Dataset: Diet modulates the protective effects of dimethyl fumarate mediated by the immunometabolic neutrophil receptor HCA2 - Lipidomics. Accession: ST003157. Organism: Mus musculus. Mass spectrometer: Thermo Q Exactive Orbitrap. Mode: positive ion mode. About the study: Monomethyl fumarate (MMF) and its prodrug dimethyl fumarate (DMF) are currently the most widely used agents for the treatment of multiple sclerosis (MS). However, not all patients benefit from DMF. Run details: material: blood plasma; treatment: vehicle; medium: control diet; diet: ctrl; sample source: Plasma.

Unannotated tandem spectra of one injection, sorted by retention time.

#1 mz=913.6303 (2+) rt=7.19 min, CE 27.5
* (309.280 999)
* (1188.410 443)
* (184.074 409)
* (1656.608 352)
* (133.086 344)
* (1261.442 331)
* (1045.858 316)
* (248.546 232)
* (262.771 231)
* (284.355 226)

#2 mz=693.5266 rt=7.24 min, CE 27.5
* (693.530 999)
* (91.950 139)
* (409.256 93)
* (77.058 51)
* (91.955 44)
* (115.839 40)
* (332.782 40)
* (73.027 37)

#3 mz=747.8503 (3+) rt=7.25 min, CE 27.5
* (309.279 999)
* (184.074 578)
* (310.283 190)
* (831.896 62)
* (1031.985 60)
* (177.113 59)
* (2087.222 59)
* (507.278 49)
* (356.608 47)
* (277.464 41)
* (186.419 40)
* (173.233 32)

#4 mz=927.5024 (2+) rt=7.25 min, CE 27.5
* (664.471 999)
* (723.549 739)
* (540.478 531)
* (286.992 206)
* (1754.435 172)
* (1404.762 171)
* (507.493 116)
* (416.332 113)
* (264.765 102)
* (284.837 97)
* (226.716 97)
* (245.111 96)
* (201.320 94)
* (129.944 67)

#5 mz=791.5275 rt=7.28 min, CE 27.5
* (540.477 999)
* (664.471 580)
* (86.097 317)
* (91.950 233)
* (146.982 225)
* (723.545 87)
* (184.073 83)
* (608.468 66)
* (208.941 63)
* (365.815 54)
* (60.052 43)

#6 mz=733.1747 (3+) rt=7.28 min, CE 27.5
* (309.280 999)
* (184.074 723)
* (310.283 223)
* (185.077 197)
* (1006.145 59)
* (1760.859 56)
* (186.079 41)
* (177.114 39)
* (220.742 34)

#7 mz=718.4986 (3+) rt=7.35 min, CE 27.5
* (309.279 999)
* (871.242 71)
* (597.525 71)
* (419.273 66)
* (359.331 65)
* (184.074 61)
* (239.311 59)
* (310.282 58)
* (199.404 51)
* (271.776 49)
* (160.294 45)
* (152.218 44)
* (154.203 43)

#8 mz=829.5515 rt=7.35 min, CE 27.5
* (184.074 999)
* (91.952 114)
* (146.982 94)
* (646.486 81)
* (86.097 60)
* (125.001 34)

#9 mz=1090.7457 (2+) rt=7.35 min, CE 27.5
* (309.280 999)
* (1612.535 194)
* (495.571 170)
* (480.114 168)
* (368.660 156)
* (310.283 144)
* (155.319 101)

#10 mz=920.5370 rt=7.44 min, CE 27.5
* (669.488 999)
* (146.982 437)
* (86.097 254)
* (793.482 203)
* (852.552 91)
* (647.507 90)
* (91.950 61)
* (91.955 34)

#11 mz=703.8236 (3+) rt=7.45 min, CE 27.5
* (184.074 999)
* (309.279 205)
* (185.077 117)
* (186.078 75)
* (310.283 40)

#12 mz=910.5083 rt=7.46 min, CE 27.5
* (669.486 999)
* (91.950 647)
* (146.982 428)
* (793.474 191)
* (390.320 151)
* (439.730 143)
* (138.118 138)
* (748.879 134)
* (314.182 119)

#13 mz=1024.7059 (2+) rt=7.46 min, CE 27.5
* (309.279 999)
* (752.523 163)
* (693.454 125)
* (803.548 125)
* (1516.626 110)
* (998.950 108)
* (733.540 108)
* (652.092 105)
* (985.639 98)
* (569.457 97)
* (555.820 89)
* (158.503 50)

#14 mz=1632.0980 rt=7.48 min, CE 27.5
* (669.491 999)
* (670.492 821)
* (619.467 702)
* (146.982 585)
* (1237.969 502)
* (824.986 450)
* (872.902 387)
* (489.803 345)
* (254.688 319)
* (171.033 256)
* (204.208 241)
* (197.072 233)
* (139.725 227)
* (153.645 210)
* (134.262 206)
* (150.909 204)

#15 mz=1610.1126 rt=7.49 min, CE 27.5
* (184.074 999)
* (1022.663 149)
* (470.054 127)
* (778.053 118)
* (491.678 118)
* (255.805 97)
* (238.641 95)
* (233.821 82)
* (161.556 76)
* (170.441 73)
* (141.096 72)
* (163.098 71)

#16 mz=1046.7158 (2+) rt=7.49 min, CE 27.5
* (309.280 999)
* (310.282 80)
* (554.250 78)
* (862.273 74)
* (413.615 72)
* (210.434 60)
* (201.096 57)
* (212.036 54)
* (216.646 54)
* (215.376 54)
* (228.428 51)

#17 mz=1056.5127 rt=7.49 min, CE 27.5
* (91.952 999)
* (669.483 759)
* (146.982 455)
* (793.474 356)
* (852.547 301)
* (880.086 254)
* (89.060 253)
* (969.605 228)
* (274.727 200)
* (219.013 185)

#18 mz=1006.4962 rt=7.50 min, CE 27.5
* (619.473 999)
* (91.952 612)
* (743.459 444)
* (146.982 411)
* (802.523 346)
* (728.900 256)
* (89.060 252)
* (237.224 250)
* (541.085 228)
* (301.823 225)
* (139.896 202)

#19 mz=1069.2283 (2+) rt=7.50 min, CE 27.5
* (309.279 999)
* (983.886 202)
* (544.532 188)
* (390.915 184)
* (596.627 182)
* (310.282 179)
* (357.744 169)
* (387.973 159)
* (255.333 157)
* (203.457 156)
* (268.816 149)
* (299.868 138)
* (185.823 136)
* (297.096 132)

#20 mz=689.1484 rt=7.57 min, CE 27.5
* (184.074 999)
* (86.097 38)

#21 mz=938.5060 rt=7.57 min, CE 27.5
* (91.954 999)
* (619.467 790)
* (146.982 695)
* (86.097 650)
* (91.948 524)
* (309.280 487)
* (133.087 472)
* (300.274 427)
* (412.195 417)
* (89.060 401)
* (529.399 353)
* (196.091 344)
* (138.853 284)

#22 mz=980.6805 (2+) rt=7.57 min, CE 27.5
* (309.280 999)
* (557.575 96)
* (228.100 96)
* (494.726 94)
* (281.773 86)
* (188.265 79)
* (220.217 71)
* (181.661 70)
* (184.608 67)
* (194.484 66)

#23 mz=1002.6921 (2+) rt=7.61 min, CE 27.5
* (309.280 999)
* (310.283 192)
* (770.556 58)
* (1077.186 57)
* (1113.201 55)
* (400.683 54)
* (272.730 44)
* (531.544 42)
* (306.741 40)
* (177.112 36)
* (168.806 35)
* (165.658 35)
* (213.077 35)
* (229.487 34)
* (200.541 34)
* (150.902 32)

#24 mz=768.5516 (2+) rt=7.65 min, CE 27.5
* (184.074 999)

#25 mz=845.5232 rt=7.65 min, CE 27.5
* (162.956 999)
* (91.949 759)
* (86.097 552)
* (184.074 296)
* (467.271 278)
* (540.181 245)
* (423.813 239)
* (217.129 239)
* (62.968 230)
* (165.864 223)

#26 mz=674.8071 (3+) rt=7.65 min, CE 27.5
* (309.280 999)
* (1983.506 592)
* (1385.108 497)
* (1234.397 491)
* (592.888 434)
* (663.358 404)
* (648.171 394)
* (256.564 313)
* (152.111 292)
* (181.686 262)
* (166.708 260)

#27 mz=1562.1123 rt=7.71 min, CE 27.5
* (184.074 999)

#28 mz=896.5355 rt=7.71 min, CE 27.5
* (645.488 999)
* (146.982 508)
* (86.097 310)
* (769.481 235)
* (828.553 128)
* (623.503 89)
* (91.952 76)
* (337.274 44)
* (489.237 32)

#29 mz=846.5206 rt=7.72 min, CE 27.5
* (146.982 999)
* (595.471 912)
* (86.097 389)
* (719.464 367)
* (573.490 264)
* (778.538 221)
* (91.954 68)
* (91.948 44)
* (162.957 39)
* (465.240 34)

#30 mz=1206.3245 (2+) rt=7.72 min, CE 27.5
* (645.488 999)
* (769.481 387)
* (595.472 352)
* (828.554 302)
* (646.491 255)
* (778.539 213)
* (719.464 188)
* (829.558 147)
* (770.479 140)
* (779.545 100)
* (596.476 87)
* (573.493 78)
* (623.507 66)
* (720.475 62)
* (337.274 40)
* (528.472 35)
